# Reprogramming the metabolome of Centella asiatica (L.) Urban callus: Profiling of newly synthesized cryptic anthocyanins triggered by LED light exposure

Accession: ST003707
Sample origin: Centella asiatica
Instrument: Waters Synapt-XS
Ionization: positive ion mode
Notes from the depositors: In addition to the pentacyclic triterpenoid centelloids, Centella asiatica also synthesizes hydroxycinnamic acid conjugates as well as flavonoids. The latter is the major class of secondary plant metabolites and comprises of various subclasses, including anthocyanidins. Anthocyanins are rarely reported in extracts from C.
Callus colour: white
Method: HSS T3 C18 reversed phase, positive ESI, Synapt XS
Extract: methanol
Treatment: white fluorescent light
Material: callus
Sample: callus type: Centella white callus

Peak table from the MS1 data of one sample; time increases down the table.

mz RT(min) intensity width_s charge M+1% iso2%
600.314 10.40 8.3e2 3 1 31 -
311.151 10.40 2.5e2 3 - - -
158.973 10.40 2.3e2 3 - - -
326.195 10.40 4.1e2 2 1 26 -
649.261 10.40 3.5e2 2 1 37 25
765.234 10.41 2.5e2 1 - - -
354.314 10.41 2.5e2 4 - - -
289.177 10.41 6.2e2 2 1 20 -
231.065 10.41 2.8e2 3 - - -
280.118 10.41 2.7e2 6 - - -
548.163 10.42 3.8e2 9 2 65 -
354.203 10.42 8.4e2 5 - - -
359.158 10.42 7.7e2 3 1 20 -
465.175 10.42 7.1e2 3 1 27 -
460.216 10.42 6.8e2 3 - - -
566.206 10.42 4.6e2 2 - - -
231.069 10.42 3.7e2 3 - - -
660.293 10.42 2.9e2 2 - - -
660.267 10.42 2.8e2 2 - - -
679.233 10.42 2.6e2 2 - - -
464.189 10.43 3.9e2 2 - - -
515.246 10.43 2.6e2 2 - - -
357.119 10.44 4.6e2 1 - - -
357.132 10.44 4.0e2 1 - - -
765.247 10.44 7.0e2 4 - - -
328.249 10.44 3.4e2 2 - - -
736.213 10.45 4.1e2 3 1 39 -
328.243 10.45 3.3e2 3 - - -
505.151 10.45 2.7e2 2 - - -
475.213 10.45 2.5e2 2 - - -
505.161 10.45 3.6e2 9 - - -
194.134 10.45 2.4e2 17 - - -
479.122 10.45 2.4e2 3 - - -
747.238 10.45 2.3e2 3 - - -
922.285 10.46 6.8e2 3 1 42 -
204.121 10.46 5.6e2 3 - - -
766.250 10.46 2.8e2 3 - - -
922.297 10.46 5.6e2 2 1 50 -
661.298 10.46 2.7e2 3 - - -
491.153 10.46 2.6e2 2 - - -
